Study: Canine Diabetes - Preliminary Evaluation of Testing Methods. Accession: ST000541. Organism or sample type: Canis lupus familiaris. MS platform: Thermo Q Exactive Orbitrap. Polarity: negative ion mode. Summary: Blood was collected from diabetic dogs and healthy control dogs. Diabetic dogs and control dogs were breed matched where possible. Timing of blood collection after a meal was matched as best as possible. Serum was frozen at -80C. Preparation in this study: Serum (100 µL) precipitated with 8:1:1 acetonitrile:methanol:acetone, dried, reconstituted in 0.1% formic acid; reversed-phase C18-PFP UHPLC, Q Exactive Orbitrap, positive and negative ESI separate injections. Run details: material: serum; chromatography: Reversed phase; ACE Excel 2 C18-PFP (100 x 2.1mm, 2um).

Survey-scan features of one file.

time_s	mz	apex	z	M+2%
409	167.0350	7.6e4	-	-
409	284.0886	2.6e5	1	-
409	330.0942	2.0e5	1	-
409	286.9843	8.6e4	-	-
410	250.9689	4.8e5	1	7
410	229.1557	8.2e4	-	-
410	157.0506	2.3e5	-	-
411	290.0341	2.4e5	1	-
411	89.0239	2.4e5	-	-
411	180.0415	8.7e4	-	-
411	92.0250	2.1e5	-	-
412	92.0067	1.8e5	-	-
412	186.0771	6.8e4	-	-
412	230.9967	3.3e5	1	3
412	178.9772	9.2e4	-	-
412	187.0142	8.0e4	-	-
412	197.0431	3.7e5	-	-
412	141.0306	2.9e5	-	-
413	219.0775	3.2e5	1	-
413	125.0357	2.1e5	-	-
413	259.0134	1.1e5	-	-
413	131.0714	2.9e5	-	-
413	470.1514	2.8e5	1	-
413	113.0355	2.3e5	-	-
413	448.1438	1.9e5	1	-
413	288.0183	1.6e5	1	-
413	155.0462	8.5e4	-	-
413	317.0502	8.2e4	-	-
413	291.0180	1.8e5	1	-
413	92.0067	2.0e5	-	-
415	193.0539	2.5e5	1	11
415	203.0019	1.1e5	-	-
415	127.0402	1.4e5	-	-
416	278.0703	8.2e4	1	18
416	111.0200	1.8e5	-	-
416	107.0250	1.5e5	-	-
416	123.0201	1.4e5	-	-
417	181.0507	5.2e5	-	-
417	92.0066	1.9e5	-	-
417	176.0388	1.7e5	-	-
417	242.0426	9.3e4	-	-
417	174.0560	3.8e5	-	-
418	229.1192	5.4e5	1	-
418	309.1091	2.0e5	1	-
418	163.0435	1.3e5	-	-
420	279.0985	2.0e5	1	-
421	155.9915	7.1e4	-	-
422	310.1156	2.9e5	1	-
422	190.9821	7.5e4	-	-
423	167.0326	1.0e5	-	-
423	257.9771	1.9e5	1	96
424	92.0250	1.9e5	-	-
425	276.0488	2.6e5	1	-
425	244.0380	7.0e4	1	34
426	275.0886	1.8e5	1	-
426	226.0698	1.2e5	-	-
426	172.0980	8.7e4	-	-
426	116.0716	7.5e4	-	-
427	238.0180	1.4e5	1	-
427	227.1037	1.4e5	1	-
427	110.0359	8.1e4	-	-
427	278.0703	1.3e5	-	-
427	233.0123	1.1e5	1	-
427	259.0756	9.4e4	1	-
428	89.0239	2.4e5	-	-
428	162.0231	8.6e4	1	-
428	176.0750	2.4e5	1	6
428	245.1141	1.3e5	1	-
429	108.0202	1.1e5	-	-
429	95.0247	8.5e4	-	-
429	165.0227	2.2e5	1	-
430	259.1298	3.3e5	1	-
430	165.0304	2.3e5	1	-
431	253.1193	3.1e5	1	-
431	121.0408	7.6e4	-	-
431	254.0129	1.3e5	-	-
431	302.0679	2.5e5	-	-
432	124.0517	8.0e4	-	-
433	245.1141	1.7e5	1	-
434	233.0124	2.5e5	1	-
434	219.0873	2.1e5	1	-
434	313.0565	5.4e5	1	3
434	89.0240	2.4e5	-	-
434	92.0067	2.0e5	-	-
434	79.9565	7.9e4	-	-
434	137.0600	1.7e5	-	-
435	274.9763	2.5e5	1	34
435	346.9754	2.1e5	1	-
435	328.9947	1.9e5	1	-
435	352.9925	1.8e5	1	-
435	457.0246	1.2e5	1	-
435	261.0074	2.6e5	1	-
435	144.0666	1.1e5	-	-
435	248.0959	7.4e4	1	-
436	136.8629	4.5e5	-	-
436	190.0544	3.5e5	1	5
437	125.8999	1.5e5	-	-
437	166.9243	1.8e5	-	-
437	180.8997	8.9e4	-	-
437	230.9967	8.4e4	-	-
437	92.0250	1.6e5	-	-
438	114.9363	8.0e4	-	-
438	258.0981	8.2e4	-	-
439	92.0250	1.6e5	-	-
439	99.0449	2.4e5	-	-
439	123.9021	2.3e5	-	-
439	143.0350	1.5e5	-	-
439	187.0612	1.4e5	-	-
439	143.0714	1.4e5	-	-
440	92.0067	2.0e5	-	-
440	327.0292	8.1e4	-	-
440	281.1118	1.8e5	1	-
440	128.0354	8.6e4	-	-
440	349.1253	7.2e4	-	-
441	79.9565	8.3e4	-	-
441	216.9811	5.1e5	1	4
442	79.9565	1.1e5	-	-
442	122.0361	1.9e5	-	-
442	308.9662	2.0e5	1	-
442	284.9685	1.9e5	-	-
443	368.9718	3.7e5	1	10
443	302.9492	3.1e5	-	-
443	79.9565	1.5e5	-	-
443	125.0245	1.2e5	-	-
443	93.0336	4.3e5	1	-
443	230.9491	2.5e5	1	44
443	370.9368	7.6e4	-	-
443	92.0067	1.9e5	-	-
444	279.0483	9.4e4	1	-
444	257.9690	7.8e4	-	-
444	92.0067	2.2e5	-	-
445	365.1354	1.5e5	1	-
445	96.9598	5.6e5	-	-
445	262.1376	1.4e5	1	-
445	164.9475	7.9e4	-	-
446	162.8391	6.0e5	1	34
446	190.0545	9.3e4	-	-
446	230.9966	8.7e4	-	-
446	259.0134	2.1e5	1	-
446	251.1035	1.2e5	1	-
446	197.0430	6.3e5	-	-
446	246.0770	3.8e5	1	-
446	202.0873	3.7e5	1	-
446	332.1503	3.0e5	1	-
446	403.1661	2.3e5	1	-
446	109.0407	2.0e5	-	-
446	92.0250	1.7e5	-	-
446	110.0247	1.6e5	-	-
446	187.0143	1.5e5	-	-
446	186.0773	8.3e4	-	-
446	200.0723	7.1e4	-	-
447	151.0401	2.7e5	-	-
447	217.0176	2.3e5	-	-
447	136.0517	1.4e5	-	-
447	134.0361	7.8e4	-	-
447	126.0309	7.1e4	-	-
448	305.9631	1.6e5	1	-
448	221.0930	9.9e4	-	-
448	204.0300	2.4e5	1	-
448	158.9786	1.6e5	-	-
448	311.0086	1.4e5	1	-
448	247.0280	9.9e4	-	-
449	249.0379	5.7e5	1	3
449	230.1033	1.5e5	1	-
449	239.0093	1.5e5	1	36
449	317.0254	7.5e4	-	-
449	252.0336	1.3e5	-	-
449	202.1085	9.2e4	-	-
449	264.9845	7.3e4	-	-
449	172.9409	8.6e4	-	-
450	214.0548	9.6e4	1	-
450	144.0456	1.1e5	-	-
451	227.1038	2.3e5	1	-
451	172.0769	6.3e5	1	-
451	262.0720	5.3e5	1	2
451	411.1269	2.7e5	1	-
451	284.0539	2.4e5	-	-
451	435.1562	2.3e5	1	-
451	174.0924	1.9e5	1	-
451	285.0608	6.9e4	-	-
451	218.0824	6.9e4	-	-
452	208.0616	3.7e5	1	-
452	180.9733	4.2e5	-	-
452	252.9787	7.4e4	-	-
453	146.9386	3.1e5	-	-
453	261.0073	1.3e5	1	-
453	164.9569	1.2e5	-	-
453	242.9433	4.7e5	-	-
453	190.9284	4.4e5	-	-
453	152.9785	2.1e5	-	-
453	304.9141	1.2e5	-	-
453	310.9312	9.0e4	-	-
454	232.9146	8.8e4	-	-
454	157.0506	3.4e5	1	-
454	178.9490	9.5e4	-	-
454	174.0560	5.5e5	-	-
454	172.0980	1.1e5	-	-
454	172.0405	9.8e4	-	-
454	169.0507	8.6e4	-	-
455	144.0455	6.1e5	-	-
455	92.9276	7.1e4	-	-
455	164.9272	5.6e5	-	-
455	297.0615	1.1e5	1	-
455	248.9603	1.5e5	-	-
456	199.0591	9.7e4	-	-
456	295.0911	1.9e5	1	-
456	119.9470	8.0e4	-	-
456	248.0962	3.8e5	-	-
456	170.0823	3.5e5	1	-
456	188.0930	2.9e5	1	-
456	246.9917	2.8e5	1	-
456	156.0666	2.5e5	1	-
456	245.1028	2.4e5	-	-
456	97.0041	1.7e5	-	-
456	246.0802	1.5e5	1	-
456	311.0748	1.2e5	-	-
456	251.0671	1.1e5	-	-
456	336.0592	8.2e4	-	-
457	220.9395	4.7e5	-	-
457	145.0507	2.4e5	-	-
457	175.0613	1.6e5	-	-
457	494.1438	1.8e5	1	-
457	291.0539	1.2e5	-	-
457	497.1417	3.8e5	1	-
457	665.1823	1.7e5	-	-
457	252.1064	1.2e5	-	-
457	652.2288	1.2e5	1	-
457	242.0782	1.2e5	-	-
457	348.1302	1.0e5	-	-
457	413.2103	9.0e4	1	-
457	208.0617	7.7e4	-	-
457	82.9537	6.9e4	-	-
457	668.1986	6.9e4	-	-
457	201.0772	6.8e4	-	-
457	152.0466	2.3e5	-	-
457	655.2255	2.2e5	1	-
457	225.0623	1.4e5	-	-
457	74.0238	1.4e5	-	-
457	188.9867	1.3e5	-	-
457	217.0618	1.1e5	-	-
457	140.0466	1.1e5	-	-
457	278.1058	1.1e5	-	-
457	323.0415	9.4e4	-	-
457	500.1599	9.1e4	-	-
457	159.0932	9.0e4	-	-
457	293.1143	8.3e4	-	-
457	215.0923	7.8e4	-	-
457	148.0516	7.1e4	-	-
457	116.0503	5.3e5	-	-
457	201.0672	2.7e5	-	-
457	132.9951	2.3e5	-	-
457	116.0353	1.3e5	-	-
457	142.0662	1.0e5	-	-
457	875.2822	1.0e5	1	-
457	717.1979	9.9e4	-	-
457	247.0711	7.9e4	-	-
457	346.0603	7.5e4	-	-
457	261.9844	7.2e4	-	-
457	237.0429	7.1e4	-	-
457	163.0625	6.9e4	-	-
457	154.0622	6.8e4	-	-
458	649.2094	4.3e5	1	9
458	219.0778	1.8e5	-	-
458	301.0596	1.5e5	-	-
458	251.0185	1.2e5	2	-
458	507.0978	1.1e5	1	-
458	94.9805	9.0e4	-	-
458	445.1276	7.7e4	-	-
458	231.0875	7.6e4	-	-
458	666.1841	7.4e4	1	-
458	133.0143	4.7e5	-	-
458	165.0192	4.2e5	1	-
458	181.0000	1.6e5	-	-
458	187.0612	1.3e5	-	-
458	279.0987	1.2e5	-	-
458	261.0869	1.1e5	-	-
458	118.9986	1.1e5	-	-
458	117.0193	9.9e4	-	-
458	358.1878	8.4e4	-	-
458	173.9948	7.4e4	-	-
458	273.0747	9.1e4	-	-
458	347.1108	9.0e4	1	-
458	377.0299	8.6e4	-	-
458	210.9719	6.9e4	-	-
458	216.9812	1.8e5	-	-
458	113.0243	1.4e5	-	-
458	127.0514	1.0e5	-	-
459	175.0249	2.0e5	-	-
459	259.1186	8.7e4	-	-
459	339.0573	3.6e5	-	-
459	173.0930	2.2e5	-	-
459	136.0403	1.7e5	-	-
459	380.0598	1.3e5	1	-
459	215.0327	1.2e5	-	-
459	210.0884	7.7e4	-	-
459	130.0874	1.7e5	-	-
459	217.0176	1.6e5	1	-
459	349.0125	1.3e5	1	-
459	323.0118	1.1e5	-	-
459	329.0289	8.9e4	-	-
459	84.9903	7.6e4	-	-
459	401.0277	1.2e5	1	-
459	270.0518	1.1e5	-	-
459	372.0934	4.4e5	1	-
461	269.0666	3.0e5	1	-
461	216.0297	1.3e5	-	-
461	290.9751	8.2e4	-	-
461	304.0437	7.4e4	-	-
461	261.0072	1.8e5	1	-
461	260.9775	7.9e4	-	-
461	190.0508	5.4e5	1	-
461	317.9930	3.1e5	1	-
461	245.9938	2.8e5	1	31
461	226.0276	2.7e5	1	33
461	324.0100	1.5e5	-	-
461	399.0596	1.0e5	1	-
461	377.0778	9.3e4	1	-
461	385.9806	9.0e4	1	-
461	178.9775	7.5e4	-	-
461	230.9557	7.5e4	-	-
461	245.1029	7.9e4	-	-
461	300.0124	7.5e4	-	-
462	223.1087	3.5e5	1	-
462	259.1084	1.5e5	1	-
463	127.0402	9.9e4	-	-
463	182.0460	1.3e5	-	-
463	184.0616	1.2e5	-	-
463	89.0240	2.4e5	1	14
463	138.0561	2.2e5	-	-
463	198.9363	9.8e4	-	-
464	172.9410	7.6e4	-	-
464	249.0880	4.0e5	1	-
465	172.0980	5.3e5	1	-
465	222.0804	1.2e5	1	-
465	231.9921	1.2e5	1	-
465	292.0861	7.4e4	-	-
465	315.0962	1.0e5	1	-
465	212.0022	7.6e4	-	-
467	293.1259	1.1e5	-	-
467	318.0651	2.3e5	1	-
468	218.9458	1.4e5	-	-
469	270.9893	1.7e5	1	-
469	270.0077	1.1e5	1	-
469	259.9691	8.4e4	-	-
469	260.9601	7.4e4	1	35
469	235.0257	1.6e5	-	-
469	231.0332	1.5e5	1	-
469	173.0931	2.5e5	1	-
469	130.0874	2.3e5	1	-
469	393.0799	1.2e5	1	-
469	106.0409	3.4e5	-	-
469	146.9611	2.3e5	-	-
470	211.0611	3.5e5	1	-
470	305.0336	5.0e5	1	4
471	202.0722	1.2e5	-	-
471	175.0247	1.7e5	-	-
471	297.0615	7.4e4	-	-
471	159.0663	5.9e5	1	-
472	199.0588	1.2e5	-	-
472	282.9894	1.1e5	-	-
473	234.9739	1.8e5	1	8
473	226.0698	9.2e4	-	-
473	183.0662	1.2e5	-	-
475	137.0244	5.6e5	1	-
475	341.0876	3.2e5	1	-
476	297.0615	3.9e5	1	-
476	243.1713	1.5e5	1	-
476	246.0383	8.2e4	-	-
477	171.0664	7.6e4	-	-
477	127.0765	8.8e4	-	-
477	282.9893	3.2e5	1	4
477	331.0911	7.1e4	-	-
478	248.0961	2.9e5	1	6
478	245.0123	7.8e4	-	-
479	222.0263	2.9e5	1	8
479	230.9966	1.3e5	-	-
479	199.0587	5.8e5	1	-
479	261.0878	4.9e5	1	-
479	377.1462	1.0e5	1	-
479	421.1366	8.9e4	1	-
479	261.0286	1.6e5	1	-
479	189.0300	1.4e5	-	-
481	224.0022	8.6e4	-	-
481	92.0250	1.6e5	-	-
481	297.0613	4.3e5	1	-
481	218.9968	2.3e5	1	4
481	187.0070	7.3e4	-	-
482	273.0914	1.9e5	1	-
482	160.8421	5.5e5	-	-
482	181.0506	1.8e5	-	-
482	358.9755	1.4e5	1	-
482	162.8392	5.3e5	1	30
482	364.9922	8.1e4	1	-
482	226.0873	1.5e5	1	-
483	371.0981	2.3e5	1	-
483	130.0874	8.0e4	-	-
483	240.0853	2.1e5	1	-
483	243.0805	1.3e5	1	-
484	241.1193	1.1e5	1	-
485	170.9444	8.4e4	-	-
